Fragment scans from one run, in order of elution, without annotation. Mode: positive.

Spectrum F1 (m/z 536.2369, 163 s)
mz,intensity
110.069,96
120.077,50
129.099,32
130.046,28
136.073,100
156.007,70
237.118,94
251.122,49
265.111,39
287.009,49

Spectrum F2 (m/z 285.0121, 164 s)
mz,intensity
92.046,15
108.041,100
109.044,6
130.012,13
132.009,4
156.006,76
157.008,6
158.002,3

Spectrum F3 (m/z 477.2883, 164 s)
mz,intensity
147.107,14
155.076,43
199.173,100
218.141,18
227.167,39
256.120,18
284.114,83
300.143,14
369.199,17
397.194,29

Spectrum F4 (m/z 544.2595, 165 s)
mz,intensity
120.076,57
156.005,62
158.091,40
203.110,65
231.105,42
248.151,65
267.106,100
285.010,43
344.187,46
446.244,69

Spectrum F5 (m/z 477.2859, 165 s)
mz,intensity
147.106,22
155.075,70
199.171,100
218.140,22
227.165,40
256.118,22
284.112,95
285.114,20
369.196,19
397.190,27

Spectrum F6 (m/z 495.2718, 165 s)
mz,intensity
120.075,100
175.110,40
215.130,21
219.139,67
233.155,19
243.123,17
244.082,22
247.133,25
271.163,20
357.163,18

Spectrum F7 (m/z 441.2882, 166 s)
mz,intensity
116.066,38
120.076,7
185.157,100
186.159,9
199.171,9
201.113,6
213.150,96
214.155,13
229.144,35
230.149,7

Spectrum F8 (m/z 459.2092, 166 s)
mz,intensity
110.066,100
120.076,33
129.097,22
136.069,98
166.052,34
192.093,20
207.114,23
235.107,46
237.113,40
238.112,19

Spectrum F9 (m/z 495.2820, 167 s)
mz,intensity
120.078,100
175.114,33
186.120,22
215.132,25
219.144,24
233.160,26
243.129,29
244.087,38
261.153,27
271.168,22

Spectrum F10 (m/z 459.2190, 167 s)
mz,intensity
110.068,100
120.077,76
129.098,26
136.072,76
147.107,18
166.057,21
192.097,19
200.100,17
235.113,22
237.117,32

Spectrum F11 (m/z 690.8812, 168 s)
mz,intensity
200.098,95
201.082,81
201.116,53
212.098,100
218.108,73
296.189,63
314.198,36
325.179,72
453.231,37
542.284,63

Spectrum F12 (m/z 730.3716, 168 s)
mz,intensity
147.109,100
169.092,57
173.093,36
183.147,77
211.141,45
240.128,43
282.180,46
382.238,36
481.293,37
673.829,44

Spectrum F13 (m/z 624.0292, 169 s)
mz,intensity
393.969,3
455.986,2
475.991,3
477.987,5
540.003,12
558.014,3
622.028,100
624.032,2

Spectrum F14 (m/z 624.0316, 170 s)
mz,intensity
393.969,3
413.974,2
455.985,2
475.992,3
477.986,5
540.004,12
558.015,4
622.028,100
624.032,2

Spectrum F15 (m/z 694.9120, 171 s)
mz,intensity
129.101,31
155.082,17
183.144,14
185.163,89
186.166,18
199.106,21
213.158,100
227.101,30
531.793,16
532.292,15

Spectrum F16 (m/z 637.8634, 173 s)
mz,intensity
120.080,20
171.151,22
199.179,92
227.174,100
228.175,29
256.143,40
260.107,35
261.126,21
326.241,33
344.178,24

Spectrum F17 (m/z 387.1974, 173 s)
mz,intensity
138.065,15
179.104,19
181.082,29
183.062,63
195.097,23
197.075,21
197.111,12
255.118,100
256.120,13
387.196,48

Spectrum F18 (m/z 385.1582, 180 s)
mz,intensity
123.034,13
178.106,17
181.073,12
183.056,11
183.139,13
205.117,100
255.104,11
255.138,9
383.172,13
383.224,10

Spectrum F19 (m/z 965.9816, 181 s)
mz,intensity
201.100,42
244.137,100
296.163,93
314.170,39
357.209,42
385.200,60
513.246,41
623.287,25
726.332,45
839.404,39

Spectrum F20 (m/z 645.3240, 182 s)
mz,intensity
147.097,20
200.080,24
201.101,31
212.078,47
244.137,100
284.164,23
296.163,26
299.138,26
325.150,23
357.208,23

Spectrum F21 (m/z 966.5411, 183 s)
mz,intensity
200.092,53
201.114,50
244.152,75
296.181,100
297.181,33
314.191,51
385.224,42
402.248,32
513.278,31
726.376,30

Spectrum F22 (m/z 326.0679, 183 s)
mz,intensity
209.052,23
244.018,22
246.014,9
249.069,19
250.076,13
285.043,20
290.093,11
291.101,82
292.101,19
326.068,100

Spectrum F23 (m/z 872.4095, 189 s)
mz,intensity
127.085,25
175.089,41
203.084,33
260.104,100
302.153,22
345.193,55
373.190,41
451.228,29
564.312,23
793.379,27

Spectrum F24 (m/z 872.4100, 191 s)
mz,intensity
127.086,21
143.118,33
175.088,39
175.118,25
203.084,39
260.105,100
345.195,62
373.186,33
451.224,28
793.382,21

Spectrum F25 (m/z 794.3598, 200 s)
mz,intensity
120.080,98
148.059,37
175.088,38
203.086,51
214.115,21
230.073,35
260.105,27
295.128,100
296.130,30
705.298,28

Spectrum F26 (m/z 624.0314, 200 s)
mz,intensity
393.969,3
413.975,2
455.985,2
475.991,3
477.988,5
540.004,12
558.014,4
622.028,100
624.031,2

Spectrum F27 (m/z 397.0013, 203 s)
mz,intensity
115.957,28
169.062,25
204.031,100
220.026,85
221.022,19
222.021,22
223.027,17
247.934,21
267.991,26
298.152,16

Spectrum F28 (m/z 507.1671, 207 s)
mz,intensity
133.062,65
189.020,59
207.031,100
225.041,100
243.052,71
244.058,15
339.088,18
340.096,15
357.098,41
375.110,53

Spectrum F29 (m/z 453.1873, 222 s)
mz,intensity
98.107,12
121.109,13
136.055,11
136.076,11
153.086,14
161.149,15
173.101,11
380.146,12
421.194,12
453.186,100

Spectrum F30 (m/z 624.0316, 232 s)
mz,intensity
331.952,2
393.968,3
415.971,2
455.985,3
475.991,3
477.988,6
540.004,11
558.014,4
622.029,100
624.030,2

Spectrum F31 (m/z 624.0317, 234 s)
mz,intensity
393.969,3
413.975,2
455.984,2
475.991,3
477.987,5
540.004,12
558.014,5
622.029,100
624.032,3

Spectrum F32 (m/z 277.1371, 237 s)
mz,intensity
127.111,10
131.081,11
133.064,26
145.101,10
198.049,11
201.045,19
202.046,14
203.045,11
219.053,11
277.138,100

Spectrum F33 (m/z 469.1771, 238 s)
mz,intensity
86.005,13
133.062,100
134.066,14
245.108,18
267.116,13
279.148,13
293.106,15
319.111,27
329.122,15
469.175,55

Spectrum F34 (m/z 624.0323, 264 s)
mz,intensity
393.969,3
413.975,2
415.970,2
455.986,3
475.992,4
477.988,5
540.005,14
558.014,4
622.029,100
624.031,3

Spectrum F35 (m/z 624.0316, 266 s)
mz,intensity
393.969,3
413.973,2
455.987,2
475.992,3
477.987,6
540.004,12
558.014,4
622.029,100
624.031,2

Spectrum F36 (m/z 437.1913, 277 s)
mz,intensity
123.046,7
164.918,6
223.085,9
240.905,6
283.155,8
301.164,8
305.137,8
337.124,6
375.960,7
437.192,100

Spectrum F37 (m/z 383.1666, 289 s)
mz,intensity
101.059,8
131.016,5
147.113,6
175.014,100
227.046,6
231.075,20
262.979,7
275.066,13
315.073,5
331.128,48

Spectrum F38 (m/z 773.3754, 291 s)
mz,intensity
175.014,10
231.076,5
275.066,6
331.129,100
332.133,15
333.133,3
387.191,78
388.195,17
389.201,2

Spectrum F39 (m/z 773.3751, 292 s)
mz,intensity
235.137,7
331.128,100
332.129,18
359.216,12
387.191,77
388.194,20
391.240,8
413.725,9
437.193,14
454.194,8

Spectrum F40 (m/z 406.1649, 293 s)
mz,intensity
101.061,16
132.122,12
159.006,13
175.013,100
176.016,15
182.880,12
187.000,12
231.078,23
331.127,93
332.130,15

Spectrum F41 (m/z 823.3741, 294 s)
mz,intensity
97.061,8
177.014,7
217.274,6
293.066,7
364.995,7
408.277,11
409.209,7
437.191,100
438.194,32
723.965,8

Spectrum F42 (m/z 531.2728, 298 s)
mz,intensity
91.053,3
103.053,3
107.085,3
118.085,5
119.085,100
120.088,9
129.055,3
133.064,15
135.079,11
263.126,13

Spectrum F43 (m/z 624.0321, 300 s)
mz,intensity
393.969,3
455.985,3
475.991,3
477.987,5
540.004,12
558.015,4
622.029,100
624.032,2

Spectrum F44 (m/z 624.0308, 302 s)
mz,intensity
393.968,3
413.975,2
455.984,3
475.992,3
477.987,6
540.005,11
558.014,4
622.028,100
624.030,2

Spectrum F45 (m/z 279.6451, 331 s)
mz,intensity
104.107,39
110.976,53
124.999,85
136.931,80
149.020,40
162.944,46
166.058,54
180.957,66
184.074,100
240.097,74

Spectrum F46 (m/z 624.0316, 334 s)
mz,intensity
393.969,3
413.975,2
455.986,3
475.992,3
477.987,5
540.004,11
558.015,4
622.028,100
624.032,2

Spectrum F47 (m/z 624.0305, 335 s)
mz,intensity
393.968,3
413.974,2
455.985,3
475.990,2
477.988,5
540.004,11
541.006,2
558.014,4
622.029,100

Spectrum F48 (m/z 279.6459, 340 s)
mz,intensity
104.107,53
112.991,63
118.920,70
125.000,54
136.931,92
162.945,65
180.955,59
184.072,100
192.955,30
198.967,28

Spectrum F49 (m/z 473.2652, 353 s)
mz,intensity
120.966,17
136.929,10
195.000,12
313.271,63
346.980,12
353.265,11
415.222,25
433.231,100
434.234,10
449.196,10

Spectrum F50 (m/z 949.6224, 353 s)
mz,intensity
104.106,9
184.072,25
478.327,5
496.339,100
497.341,25
498.345,6

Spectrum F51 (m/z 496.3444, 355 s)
mz,intensity
104.108,49
105.110,5
125.000,28
166.062,10
184.076,100
185.076,27
258.110,12
313.273,24
478.328,22
496.342,34

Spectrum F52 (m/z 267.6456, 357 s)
mz,intensity
104.106,73
112.990,75
118.920,52
125.000,40
136.930,82
154.939,32
162.946,56
180.953,34
184.072,100
210.965,46

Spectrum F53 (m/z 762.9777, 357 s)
mz,intensity
104.106,100
184.073,24
459.246,56
460.250,21
478.329,15
496.337,18
515.306,27
515.814,21
518.320,36
519.321,24

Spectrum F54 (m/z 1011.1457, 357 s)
mz,intensity
104.107,40
184.073,12
459.246,51
460.251,5
496.335,15
497.338,7
518.320,100
519.322,21
520.324,7
762.981,5

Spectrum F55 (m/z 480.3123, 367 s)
mz,intensity
121.101,2
135.117,3
155.010,5
216.062,2
265.251,5
308.294,22
309.297,4
339.290,100
340.292,25
341.294,3

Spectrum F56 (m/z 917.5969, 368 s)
mz,intensity
266.284,15
308.292,12
339.287,100
340.291,18
419.254,11
438.296,56
439.299,17
462.296,25
480.308,95
481.310,22

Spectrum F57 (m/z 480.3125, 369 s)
mz,intensity
121.101,3
135.117,3
155.010,5
216.062,2
265.251,4
308.294,20
309.297,4
339.290,100
340.292,22
341.294,3

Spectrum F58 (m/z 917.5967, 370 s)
mz,intensity
308.291,17
339.287,100
340.291,30
419.254,17
438.294,60
462.295,53
480.307,80
481.307,28
522.355,26
545.327,18

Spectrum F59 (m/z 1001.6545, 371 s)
mz,intensity
104.107,10
184.072,22
480.343,9
481.344,4
504.344,5
522.354,100
523.357,31
524.357,5

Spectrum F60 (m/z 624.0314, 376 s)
mz,intensity
393.969,2
455.984,2
475.992,2
477.987,5
540.005,10
558.015,4
622.029,100
624.032,2

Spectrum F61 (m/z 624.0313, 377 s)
mz,intensity
393.969,2
455.985,3
475.991,3
477.988,5
540.004,12
558.015,4
622.028,100
624.031,2

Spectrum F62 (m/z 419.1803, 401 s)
mz,intensity
155.060,8
250.017,8
255.122,9
285.104,24
286.122,11
293.213,9
307.225,8
361.661,9
386.064,8
419.180,100

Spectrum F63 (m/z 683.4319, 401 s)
mz,intensity
140.073,2
184.073,9
288.143,3
347.169,3
398.889,4
478.317,3
571.558,3
622.028,3
623.030,3
683.432,100

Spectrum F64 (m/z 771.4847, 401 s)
mz,intensity
133.084,3
283.091,3
287.789,3
401.211,3
419.199,3
454.721,3
477.225,3
512.029,3
769.925,3
771.482,100

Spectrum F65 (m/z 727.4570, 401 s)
mz,intensity
171.057,2
184.075,2
288.177,2
339.288,3
456.182,2
512.754,2
520.266,2
622.021,3
641.358,2
727.458,100

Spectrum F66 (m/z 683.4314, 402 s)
mz,intensity
133.063,3
184.071,4
216.130,2
360.042,2
372.210,3
489.347,2
515.151,2
622.024,3
681.494,2
683.432,100

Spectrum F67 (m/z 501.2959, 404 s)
mz,intensity
136.929,18
195.002,18
290.933,12
308.942,17
341.303,59
443.251,20
459.216,18
461.263,100
477.225,38
495.241,15

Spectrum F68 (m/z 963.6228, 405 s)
mz,intensity
216.058,9
310.304,9
341.298,98
342.301,22
421.264,9
464.304,31
465.307,5
482.315,100
483.319,24
484.319,5

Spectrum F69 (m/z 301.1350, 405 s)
mz,intensity
118.917,30
136.928,100
154.938,38
162.940,10
172.948,17
174.946,7
192.953,49
210.962,32
212.981,7
228.975,8

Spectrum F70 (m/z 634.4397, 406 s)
mz,intensity
133.082,88
165.086,36
177.108,52
184.069,100
247.200,87
291.226,98
292.228,22
477.204,22
617.419,21
634.447,24

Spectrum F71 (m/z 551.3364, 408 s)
mz,intensity
155.005,4
173.015,4
184.066,14
220.030,4
367.307,24
368.311,6
465.228,5
506.342,5
524.351,4
551.336,100

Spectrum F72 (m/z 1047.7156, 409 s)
mz,intensity
104.105,15
184.070,23
506.350,5
524.362,100
525.365,30
526.368,7
1047.715,13

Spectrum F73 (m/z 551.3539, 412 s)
mz,intensity
98.984,3
155.010,3
173.020,6
184.071,14
211.915,3
229.927,3
285.950,2
367.318,17
368.321,3
551.354,100

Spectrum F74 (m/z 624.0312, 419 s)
mz,intensity
393.969,3
413.975,2
455.985,3
475.991,3
477.988,4
540.004,12
558.014,4
622.028,100
624.031,2

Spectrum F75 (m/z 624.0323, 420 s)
mz,intensity
393.970,3
413.975,2
455.986,3
475.991,3
477.987,5
540.004,12
558.015,5
622.028,100
624.031,2

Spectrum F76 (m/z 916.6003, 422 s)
mz,intensity
155.010,8
294.313,29
295.314,7
312.323,19
313.329,7
392.289,6
448.315,14
466.327,100
467.329,35
468.329,5

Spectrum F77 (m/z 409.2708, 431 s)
mz,intensity
111.113,13
112.999,100
124.082,12
125.025,13
133.061,31
140.076,14
151.017,16
169.025,54
170.029,13
395.392,13

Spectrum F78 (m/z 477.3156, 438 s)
mz,intensity
105.068,11
125.062,12
186.082,12
246.074,14
339.291,29
340.289,12
365.308,12
391.205,12
475.338,15
477.317,100

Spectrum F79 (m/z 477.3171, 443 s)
mz,intensity
95.085,11
133.108,13
167.993,12
169.026,17
201.120,12
228.041,11
321.203,11
338.271,11
365.304,16
477.316,100

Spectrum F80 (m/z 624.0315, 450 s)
mz,intensity
331.952,2
393.969,3
413.975,3
455.986,3
475.992,3
477.988,5
540.005,12
558.014,4
622.029,100
624.032,3

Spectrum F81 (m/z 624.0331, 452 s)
mz,intensity
393.969,3
455.986,2
475.992,3
477.987,5
540.005,12
558.014,4
622.028,100
624.031,2

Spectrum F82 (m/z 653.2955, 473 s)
mz,intensity
184.073,42
337.021,28
369.182,34
523.161,33
525.179,29
579.227,100
580.230,83
597.233,75
635.293,56
653.300,33

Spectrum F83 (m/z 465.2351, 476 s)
mz,intensity
137.088,11
184.951,13
243.110,11
262.078,11
285.171,13
294.309,12
363.285,11
409.170,23
416.289,14
465.236,100

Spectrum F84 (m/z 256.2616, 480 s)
mz,intensity
102.097,15
135.967,13
145.961,17
156.092,10
157.971,23
166.987,11
168.979,11
190.004,29
192.868,11
256.259,100

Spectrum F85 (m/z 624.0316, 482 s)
mz,intensity
393.969,3
413.974,2
455.985,3
475.991,3
477.987,5
540.004,12
558.014,5
622.028,100
624.030,2

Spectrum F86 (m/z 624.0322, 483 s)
mz,intensity
393.968,3
413.975,2
455.984,3
475.992,4
477.987,5
540.004,12
558.013,4
622.028,100
624.033,2

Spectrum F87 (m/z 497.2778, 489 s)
mz,intensity
133.108,11
184.073,23
251.043,10
257.069,12
260.045,10
327.234,10
331.222,20
336.967,10
441.209,22
497.278,100

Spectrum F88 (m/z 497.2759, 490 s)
mz,intensity
123.119,13
184.071,16
309.121,8
374.744,7
376.693,7
385.152,7
441.214,10
442.226,8
480.418,6
497.278,100

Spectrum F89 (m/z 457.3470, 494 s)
mz,intensity
124.900,10
135.118,12
207.951,12
225.037,10
251.062,10
275.909,11
309.131,10
354.193,11
362.755,10
457.349,100

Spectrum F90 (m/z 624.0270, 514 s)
mz,intensity
393.967,3
415.969,2
455.982,3
475.989,3
477.985,6
540.001,11
541.002,2
558.011,4
622.024,100
624.029,2

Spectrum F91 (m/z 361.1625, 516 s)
mz,intensity
130.999,61
140.983,57
151.002,72
153.992,57
154.998,100
157.010,71
164.994,72
166.997,64
184.984,62
185.006,70

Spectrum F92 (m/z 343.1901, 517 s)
mz,intensity
105.070,19
123.118,12
163.141,15
177.167,12
183.036,16
189.002,17
210.999,14
239.093,15
287.224,16
343.190,100

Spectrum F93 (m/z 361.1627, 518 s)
mz,intensity
130.999,73
154.999,71
164.993,55
166.998,62
169.008,45
170.992,44
176.991,48
178.994,48
185.009,100
189.004,47

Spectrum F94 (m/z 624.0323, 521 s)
mz,intensity
393.970,3
455.985,3
475.991,3
477.987,5
540.004,12
558.014,5
622.029,100
624.032,3

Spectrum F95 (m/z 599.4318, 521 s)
mz,intensity
138.085,15
188.116,13
196.041,14
319.191,56
320.197,15
326.731,14
337.203,100
338.208,25
343.196,15
355.215,25

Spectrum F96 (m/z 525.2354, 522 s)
mz,intensity
97.065,4
177.168,5
184.073,8
185.083,5
322.708,4
339.299,6
341.303,4
391.162,11
451.281,4
525.236,100

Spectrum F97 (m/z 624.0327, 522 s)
mz,intensity
331.951,3
393.969,3
413.975,2
455.985,2
475.992,3
477.987,4
540.004,11
558.014,4
622.028,100
624.033,2

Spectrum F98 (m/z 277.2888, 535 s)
mz,intensity
46.937,9
91.056,9
105.068,8
121.026,8
145.104,9
149.022,100
150.031,10
155.008,11
178.055,8
250.152,8

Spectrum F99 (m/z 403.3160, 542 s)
mz,intensity
115.964,17
117.958,12
131.975,8
140.070,8
171.135,12
181.967,8
313.938,8
338.971,8
345.218,8
403.318,100

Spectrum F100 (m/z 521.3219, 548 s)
mz,intensity
98.980,2
125.005,2
184.071,4
265.121,2
413.128,2
420.326,2
449.221,2
464.252,2
519.404,2
521.321,100

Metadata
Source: Homo sapiens
Mass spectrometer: maXis
Method: organic extract, maXis
Material: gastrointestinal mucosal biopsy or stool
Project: Human dataset
Tags: Human, Gastrointestinal tract
Repository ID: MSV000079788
